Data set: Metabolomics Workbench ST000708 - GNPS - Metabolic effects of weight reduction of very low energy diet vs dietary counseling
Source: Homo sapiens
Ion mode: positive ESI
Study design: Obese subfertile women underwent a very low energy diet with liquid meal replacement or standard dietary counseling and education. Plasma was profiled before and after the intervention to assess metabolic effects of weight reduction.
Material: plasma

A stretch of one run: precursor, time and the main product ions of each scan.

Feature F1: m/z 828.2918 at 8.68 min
m=828.286 i=1000
m=88.111 i=252
m=658.623 i=196
m=826.020 i=140
m=658.599 i=125
m=645.454 i=124
m=590.391 i=119
m=629.531 i=92
m=351.129 i=86
m=184.070 i=66
m=219.179 i=36
m=768.625 i=34
m=763.503 i=34

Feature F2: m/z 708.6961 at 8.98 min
m=708.693 i=1000
m=575.503 i=199
m=435.344 i=175
m=411.343 i=139
m=409.330 i=134
m=603.529 i=112
m=59.062 i=88
m=521.451 i=76
m=632.624 i=44
m=593.524 i=44
m=491.401 i=32
m=549.474 i=31
m=519.428 i=30
m=407.314 i=30
m=691.460 i=23
m=435.380 i=22
m=463.387 i=21
m=609.630 i=17
m=673.596 i=16
m=493.424 i=16
m=437.364 i=14
m=593.567 i=13
m=663.451 i=13
m=465.385 i=13
m=88.113 i=13
m=263.235 i=12
m=691.500 i=12
m=467.405 i=10

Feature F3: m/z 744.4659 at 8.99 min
m=744.463 i=1000
m=599.503 i=971
m=272.925 i=170
m=603.533 i=159
m=591.171 i=131
m=627.217 i=82
m=600.506 i=76
m=609.183 i=73
m=629.547 i=59
m=216.894 i=55
m=629.560 i=53
m=709.536 i=43
m=600.470 i=42
m=603.498 i=36
m=310.303 i=34
m=742.097 i=33
m=184.077 i=29
m=337.264 i=27
m=684.407 i=25
m=602.521 i=24
m=601.492 i=24
m=553.180 i=23
m=535.151 i=22
m=429.076 i=20

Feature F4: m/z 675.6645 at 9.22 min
m=640.628 i=1000
m=360.352 i=533
m=675.665 i=173
m=658.637 i=43

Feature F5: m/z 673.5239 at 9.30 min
m=638.618 i=1000
m=638.594 i=232
m=358.337 i=146
m=664.657 i=109
m=358.358 i=27

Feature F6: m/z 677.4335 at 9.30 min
m=642.634 i=1000
m=617.177 i=326
m=361.356 i=67
m=641.630 i=62
m=362.357 i=42
m=360.350 i=38
m=640.622 i=24
m=660.645 i=22
m=616.170 i=21

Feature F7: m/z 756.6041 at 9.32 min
m=756.606 i=1000
m=696.584 i=333
m=337.240 i=171
m=397.285 i=39
m=636.526 i=21
m=366.136 i=14
m=337.277 i=8
m=714.592 i=7

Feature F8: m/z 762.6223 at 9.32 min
m=680.619 i=1000
m=465.393 i=638
m=545.455 i=368
m=491.410 i=286
m=573.487 i=274
m=463.378 i=250
m=601.517 i=245
m=519.436 i=234
m=547.471 i=197
m=575.504 i=144
m=745.630 i=112
m=517.423 i=112
m=489.397 i=80
m=702.610 i=68
m=680.665 i=55
m=343.252 i=35
m=184.073 i=31
m=521.454 i=27
m=263.241 i=27
m=702.578 i=26
m=745.666 i=25
m=575.535 i=25
m=549.485 i=22
m=257.208 i=20

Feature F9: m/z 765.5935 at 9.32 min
m=680.621 i=1000
m=765.599 i=964
m=580.536 i=100
m=465.375 i=41
m=703.597 i=39
m=88.112 i=29
m=618.197 i=29
m=682.607 i=22

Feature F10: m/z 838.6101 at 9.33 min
m=838.620 i=1000
m=778.587 i=814
m=761.516 i=339
m=773.541 i=141
m=791.537 i=140
m=419.242 i=114
m=653.560 i=57
m=773.567 i=47
m=791.575 i=39
m=577.530 i=34
m=821.587 i=32
m=653.533 i=29
m=577.505 i=27
m=551.493 i=26
m=521.255 i=26
m=680.630 i=22
m=653.510 i=21
m=549.484 i=20
m=541.421 i=20
m=498.310 i=19

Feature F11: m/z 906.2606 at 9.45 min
m=906.256 i=1000
m=429.088 i=174
m=355.069 i=136
m=341.017 i=45
m=281.050 i=35
m=221.086 i=34
m=889.227 i=17
m=903.369 i=17
m=489.056 i=14
m=207.033 i=13
m=503.104 i=13
m=267.000 i=12
m=369.119 i=11
m=295.102 i=10
m=846.142 i=8
m=400.987 i=8
m=577.142 i=7
m=326.962 i=7
m=147.064 i=6
m=651.126 i=6

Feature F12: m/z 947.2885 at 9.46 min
m=947.282 i=1000
m=59.063 i=32
m=880.494 i=29
m=887.637 i=23
m=865.544 i=23
m=897.599 i=6
m=862.592 i=6

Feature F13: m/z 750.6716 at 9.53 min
m=750.668 i=1000
m=88.113 i=153
m=549.488 i=114
m=715.637 i=36
m=521.461 i=36
m=477.390 i=29
m=505.425 i=28
m=563.508 i=25
m=577.526 i=25
m=479.405 i=25
m=451.376 i=23
m=493.425 i=16
m=533.464 i=13
m=715.569 i=11
m=697.701 i=9
m=495.433 i=8
m=491.425 i=7
m=507.445 i=7
m=387.292 i=7
m=535.466 i=7
m=361.271 i=6
m=748.298 i=6
m=732.804 i=6
m=453.398 i=6
m=313.270 i=6
m=655.137 i=6
m=537.479 i=5
m=733.740 i=5

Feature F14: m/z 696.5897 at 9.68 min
m=581.538 i=1000
m=623.498 i=882
m=696.583 i=578
m=241.086 i=463
m=679.569 i=429
m=353.213 i=349
m=567.435 i=278
m=297.147 i=250
m=579.553 i=230
m=353.227 i=215
m=511.378 i=192
m=199.079 i=134
m=511.357 i=120
m=636.151 i=80
m=567.478 i=76
m=255.135 i=67
m=297.162 i=55
m=623.533 i=40
m=623.557 i=40
m=311.305 i=37
m=679.540 i=28

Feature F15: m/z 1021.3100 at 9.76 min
m=59.067 i=1000
m=821.644 i=658
m=962.636 i=475
m=961.382 i=237
m=59.060 i=176

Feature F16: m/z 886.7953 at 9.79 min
m=575.503 i=1000
m=577.519 i=383
m=869.728 i=265
m=88.112 i=62
m=613.491 i=51
m=603.532 i=39
m=851.701 i=33
m=589.480 i=31
m=883.964 i=22
m=587.456 i=21

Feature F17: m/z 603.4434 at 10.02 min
m=603.441 i=1000
m=197.079 i=213
m=575.433 i=35
m=571.426 i=32
m=343.215 i=30
m=227.177 i=22
m=237.107 i=19
m=107.087 i=18
m=163.146 i=17
m=407.361 i=12
m=177.160 i=12
m=393.351 i=12
m=109.101 i=12
m=585.427 i=11
m=283.247 i=10
m=419.386 i=9
m=233.131 i=9
m=137.132 i=9
m=379.228 i=9
m=161.129 i=8
m=189.156 i=8
m=287.162 i=8
m=277.134 i=7
m=135.118 i=7
m=123.115 i=7
m=215.174 i=7
m=211.092 i=6
m=95.084 i=6

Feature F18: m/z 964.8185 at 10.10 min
m=964.830 i=1000
m=800.677 i=309
m=88.114 i=118
m=904.727 i=93
m=947.766 i=92
m=947.662 i=57
m=800.700 i=53
m=947.648 i=46
m=904.765 i=45
m=291.232 i=44
m=655.490 i=38
m=799.671 i=32
m=928.795 i=23
m=292.248 i=19
m=656.501 i=19
m=599.510 i=18
m=799.715 i=11

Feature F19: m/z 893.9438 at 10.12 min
m=828.668 i=1000
m=858.693 i=679
m=876.729 i=633
m=88.112 i=461
m=890.945 i=213
m=858.746 i=209
m=827.646 i=205
m=825.754 i=205
m=825.708 i=153
m=576.374 i=128
m=323.099 i=128
m=116.140 i=125
m=828.630 i=103
m=825.689 i=102
m=811.680 i=101
m=89.113 i=76

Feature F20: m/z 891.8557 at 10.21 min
m=88.113 i=1000
m=580.537 i=272
m=579.542 i=151
m=89.116 i=108
m=578.521 i=89
m=874.797 i=88
m=874.761 i=74
m=615.498 i=64
m=825.693 i=52
m=603.810 i=41

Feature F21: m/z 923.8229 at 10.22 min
m=602.522 i=1000
m=906.760 i=942
m=626.521 i=674
m=601.518 i=548
m=650.521 i=455
m=576.506 i=421
m=624.507 i=370
m=625.519 i=307
m=575.500 i=267
m=649.513 i=211
m=623.499 i=189
m=313.253 i=86
m=652.537 i=73
m=337.274 i=70
m=888.751 i=68
m=287.237 i=66
m=920.835 i=65
m=339.287 i=64
m=600.507 i=52
m=604.535 i=49
m=203.178 i=47
m=269.226 i=44
m=314.258 i=43
m=338.278 i=41
m=628.534 i=41
m=288.240 i=38
m=340.291 i=31

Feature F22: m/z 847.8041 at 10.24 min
m=574.491 i=1000
m=550.490 i=776
m=576.506 i=613
m=548.475 i=566
m=573.488 i=544
m=549.487 i=454
m=602.521 i=444
m=830.731 i=367
m=552.506 i=332
m=547.472 i=321
m=575.501 i=301
m=578.522 i=191
m=601.518 i=178
m=551.503 i=173
m=604.536 i=109
m=812.717 i=96
m=577.518 i=82
m=546.459 i=63
m=845.047 i=47
m=603.531 i=43
m=545.453 i=35
m=313.275 i=32
m=263.236 i=31
m=261.221 i=30
m=524.473 i=29

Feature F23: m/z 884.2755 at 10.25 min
m=884.281 i=1000
m=877.727 i=351
m=579.817 i=233
m=580.833 i=207
m=612.884 i=181
m=867.738 i=152
m=563.505 i=117
m=611.880 i=115
m=611.505 i=69
m=581.842 i=69
m=589.525 i=63
m=537.475 i=42
m=849.718 i=41
m=597.470 i=34
m=587.507 i=34
m=575.517 i=34
m=599.512 i=32
m=610.889 i=30
m=610.863 i=30
m=563.527 i=29
m=575.492 i=23
m=313.254 i=21
m=599.534 i=20
m=585.497 i=19
m=587.536 i=19
m=611.911 i=17
m=639.535 i=15
m=625.518 i=15

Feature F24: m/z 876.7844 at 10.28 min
m=876.780 i=1000
m=578.515 i=107
m=859.757 i=104
m=577.507 i=94
m=579.519 i=80
m=602.515 i=77
m=576.494 i=73
m=603.521 i=70
m=601.512 i=54
m=575.497 i=51
m=580.531 i=35
m=605.524 i=21
m=581.536 i=13
m=600.504 i=13
m=574.494 i=9
m=873.979 i=8
m=263.230 i=7
m=604.521 i=6
m=264.237 i=6
m=599.498 i=6
m=551.468 i=5
m=841.731 i=5

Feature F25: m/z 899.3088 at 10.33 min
m=601.520 i=1000
m=602.523 i=999
m=600.506 i=922
m=599.505 i=922
m=882.762 i=882
m=603.535 i=380
m=604.539 i=379
m=881.756 i=292
m=899.300 i=197
m=626.519 i=152
m=625.517 i=136
m=598.491 i=115
m=597.491 i=113
m=575.501 i=103
m=864.753 i=101
m=576.511 i=86
m=549.489 i=60
m=550.487 i=52
m=261.220 i=48
m=339.289 i=45
m=595.853 i=43
m=578.523 i=42
m=577.520 i=41
m=594.848 i=40
m=263.238 i=38
m=627.536 i=38
m=628.541 i=36
m=896.915 i=32

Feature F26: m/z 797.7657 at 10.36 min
m=524.475 i=1000
m=552.506 i=558
m=523.472 i=533
m=551.504 i=246
m=580.537 i=197
m=496.445 i=187
m=495.440 i=113
m=579.535 i=66

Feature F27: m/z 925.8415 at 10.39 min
m=908.778 i=1000
m=652.538 i=790
m=626.522 i=739
m=578.521 i=509
m=625.518 i=361
m=651.534 i=325
m=577.518 i=293
m=604.537 i=276
m=628.537 i=270
m=576.505 i=267
m=575.501 i=178
m=603.534 i=159
m=627.531 i=135
m=602.520 i=127
m=313.255 i=121
m=314.259 i=68
m=890.767 i=66
m=601.516 i=65
m=339.289 i=59
m=922.851 i=55
m=654.554 i=54
m=315.267 i=35
m=624.508 i=32
m=340.292 i=32
m=295.241 i=31

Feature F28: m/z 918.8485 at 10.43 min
m=613.892 i=1000
m=614.896 i=880
m=918.850 i=286
m=612.887 i=87
m=88.113 i=69
m=615.897 i=65

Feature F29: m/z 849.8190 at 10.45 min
m=576.507 i=1000
m=552.506 i=532
m=575.503 i=474
m=550.491 i=324
m=551.503 i=300
m=578.521 i=237
m=549.486 i=184
m=604.537 i=133
m=577.518 i=102
m=548.476 i=86
m=547.471 i=48
m=603.533 i=47
m=832.749 i=38
m=847.064 i=22

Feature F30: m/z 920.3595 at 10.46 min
m=920.357 i=1000
m=615.898 i=542
m=614.895 i=462
m=613.892 i=180
m=616.897 i=29

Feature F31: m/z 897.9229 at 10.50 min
m=598.492 i=1000
m=59.061 i=628
m=577.508 i=491
m=287.234 i=346

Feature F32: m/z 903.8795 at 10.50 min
m=604.531 i=1000
m=603.526 i=966
m=605.541 i=648
m=602.520 i=635
m=606.543 i=522
m=886.784 i=468
m=601.513 i=261
m=600.505 i=108
m=868.770 i=51
m=630.545 i=45
m=629.543 i=43
m=579.524 i=41
m=607.557 i=39
m=578.518 i=38
m=900.937 i=35
m=608.559 i=27
m=580.524 i=25
m=577.511 i=23

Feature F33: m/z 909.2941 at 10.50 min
m=909.299 i=1000
m=606.843 i=144
m=607.849 i=131
m=604.829 i=112
m=610.872 i=109
m=608.862 i=94
m=605.847 i=79
m=603.519 i=74
m=602.518 i=65
m=650.518 i=64
m=611.885 i=60
m=609.857 i=60
m=651.517 i=51
m=627.537 i=48
m=605.547 i=47
m=604.521 i=47
m=604.557 i=47
m=612.886 i=37
m=605.819 i=36
m=652.532 i=27
m=625.496 i=26
m=607.883 i=26
m=891.743 i=25
m=606.544 i=23
m=606.567 i=21
m=605.878 i=21
m=561.514 i=20
m=891.792 i=19

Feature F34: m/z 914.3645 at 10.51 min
m=610.871 i=1000
m=609.863 i=761
m=611.877 i=727
m=612.883 i=435
m=613.886 i=158
m=608.855 i=69
m=601.512 i=39
m=615.527 i=22

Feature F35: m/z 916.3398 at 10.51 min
m=916.338 i=1000
m=611.878 i=444
m=612.883 i=397
m=613.889 i=151
m=610.871 i=43
m=614.892 i=17

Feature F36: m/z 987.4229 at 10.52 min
m=905.754 i=1000
m=987.418 i=726
m=88.113 i=78

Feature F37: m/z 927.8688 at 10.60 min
m=606.553 i=1000
m=910.794 i=904
m=628.538 i=667
m=654.553 i=597
m=626.521 i=575
m=605.550 i=490
m=578.519 i=375
m=627.533 i=322
m=625.518 i=237
m=653.549 i=234
m=577.518 i=212
m=580.537 i=212
m=604.537 i=163
m=579.535 i=149
m=287.237 i=92
m=603.533 i=85
m=341.304 i=75
m=203.180 i=72
m=339.290 i=68
m=892.783 i=66
m=924.852 i=65
m=269.226 i=63
m=313.267 i=60
m=315.270 i=60
m=630.551 i=53
m=288.240 i=47
m=340.291 i=43
m=342.307 i=41

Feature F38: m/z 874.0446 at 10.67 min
m=856.769 i=1000
m=600.505 i=438
m=591.532 i=386
m=576.522 i=377
m=602.517 i=293
m=601.518 i=244
m=603.536 i=234
m=575.541 i=181
m=856.789 i=174
m=603.518 i=156
m=578.542 i=143
m=576.490 i=143
m=800.703 i=135
m=575.516 i=114
m=573.526 i=114
m=617.533 i=89
m=601.494 i=88
m=599.490 i=88
m=589.511 i=87
m=588.504 i=87
m=575.490 i=86
m=574.529 i=86
m=573.486 i=57
m=588.537 i=48
m=574.489 i=29

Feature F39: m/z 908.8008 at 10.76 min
m=908.787 i=1000
m=651.533 i=291
m=623.500 i=190
m=625.519 i=163
m=337.276 i=13
m=339.289 i=13
m=627.524 i=8
m=891.760 i=7
m=617.549 i=7
m=591.537 i=7
m=587.539 i=6
m=268.297 i=6

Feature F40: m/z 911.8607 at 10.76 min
m=564.542 i=1000
m=894.799 i=895
m=563.540 i=569
m=612.541 i=509
m=652.536 i=280
m=611.539 i=230
m=651.533 i=91
m=590.561 i=80
m=562.527 i=77
m=628.536 i=56
m=561.521 i=49
m=313.254 i=42
m=589.559 i=41
m=614.558 i=36
m=627.536 i=32
m=654.545 i=31
m=653.548 i=26
m=314.258 i=26
m=602.513 i=24
m=613.556 i=22
m=339.287 i=21
m=626.522 i=21
m=638.564 i=21

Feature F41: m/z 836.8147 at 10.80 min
m=563.525 i=1000
m=562.526 i=678
m=539.531 i=475
m=538.525 i=441
m=537.517 i=242
m=561.522 i=202
m=577.517 i=181
m=819.773 i=165
m=576.502 i=134
m=591.559 i=124
m=565.545 i=122
m=564.542 i=90
m=536.514 i=81
m=590.554 i=62
m=580.525 i=44
m=580.548 i=34
m=551.502 i=34
m=535.516 i=29
m=552.507 i=27
m=550.496 i=24
m=548.475 i=24
m=553.513 i=22
m=579.548 i=21

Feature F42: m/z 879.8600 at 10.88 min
m=578.521 i=1000
m=580.537 i=964
m=606.553 i=780
m=577.518 i=511
m=579.533 i=490
m=605.549 i=353
m=862.786 i=37
m=877.009 i=34
m=608.568 i=27

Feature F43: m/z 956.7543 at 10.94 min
m=871.768 i=1000
m=659.594 i=805
m=956.748 i=674
m=657.580 i=611
m=939.834 i=590
m=655.561 i=464
m=599.501 i=309
m=683.593 i=250
m=601.517 i=248
m=605.548 i=171
m=579.529 i=142
m=661.608 i=105
m=633.578 i=95
m=874.780 i=94
m=603.530 i=87
m=575.500 i=86
m=629.548 i=80
m=607.566 i=74
m=627.529 i=73
m=573.486 i=66
m=921.820 i=53
m=631.568 i=49
m=685.616 i=46
m=317.284 i=30

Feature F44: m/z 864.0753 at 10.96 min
m=590.557 i=1000
m=564.542 i=808
m=589.555 i=431
m=563.539 i=407
m=846.795 i=258
m=578.520 i=201
m=577.518 i=103
m=604.534 i=52

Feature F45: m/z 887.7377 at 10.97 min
m=602.520 i=1000
m=601.517 i=518
m=604.536 i=217
m=603.532 i=102
m=630.550 i=88
m=887.735 i=71
m=629.547 i=38
m=870.798 i=31
m=268.300 i=31

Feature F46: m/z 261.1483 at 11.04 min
m=98.976 i=1000
m=99.978 i=258
m=141.004 i=231
m=201.061 i=213
m=141.041 i=187
m=160.034 i=185
m=140.002 i=173
m=200.061 i=150
m=242.977 i=137
m=220.095 i=130
m=159.030 i=111
m=201.018 i=93
m=159.999 i=93
m=201.080 i=78
m=159.001 i=74
m=54.989 i=73
m=159.041 i=69
m=201.112 i=62
m=140.989 i=39
m=202.039 i=31
m=158.992 i=28
m=142.033 i=22
m=88.119 i=21

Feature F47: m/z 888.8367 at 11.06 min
m=888.827 i=1000
m=591.570 i=562
m=589.553 i=513
m=871.811 i=189
m=615.568 i=157
m=601.515 i=135
m=565.556 i=65
m=587.534 i=62
m=603.531 i=50
m=537.525 i=32
m=563.537 i=29
m=629.546 i=17
m=561.527 i=16
m=617.587 i=16
m=593.582 i=15

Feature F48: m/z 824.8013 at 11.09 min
m=551.534 i=1000
m=824.798 i=369
m=565.550 i=165
m=807.784 i=90
m=579.532 i=65
m=537.521 i=64
m=537.499 i=59
m=537.541 i=44
m=565.528 i=42
m=579.570 i=39
m=523.514 i=33

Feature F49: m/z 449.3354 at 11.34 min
m=449.332 i=1000
m=59.063 i=369
m=364.139 i=88
m=350.343 i=43
m=202.175 i=33
m=84.081 i=21

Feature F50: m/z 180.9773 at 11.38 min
m=121.125 i=1000
m=98.976 i=834
m=61.067 i=628
m=140.003 i=372
m=180.975 i=235
m=79.056 i=186
m=122.981 i=155
m=121.136 i=154
m=105.032 i=143
m=163.966 i=134
m=153.135 i=130
m=121.967 i=116
m=63.931 i=84
m=123.085 i=78

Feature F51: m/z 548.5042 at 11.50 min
m=475.413 i=1000
m=419.353 i=701
m=548.497 i=690
m=149.060 i=493
m=167.070 i=303
m=107.049 i=280
m=489.255 i=119
m=531.474 i=93
m=475.456 i=88
m=205.132 i=77
m=449.283 i=57
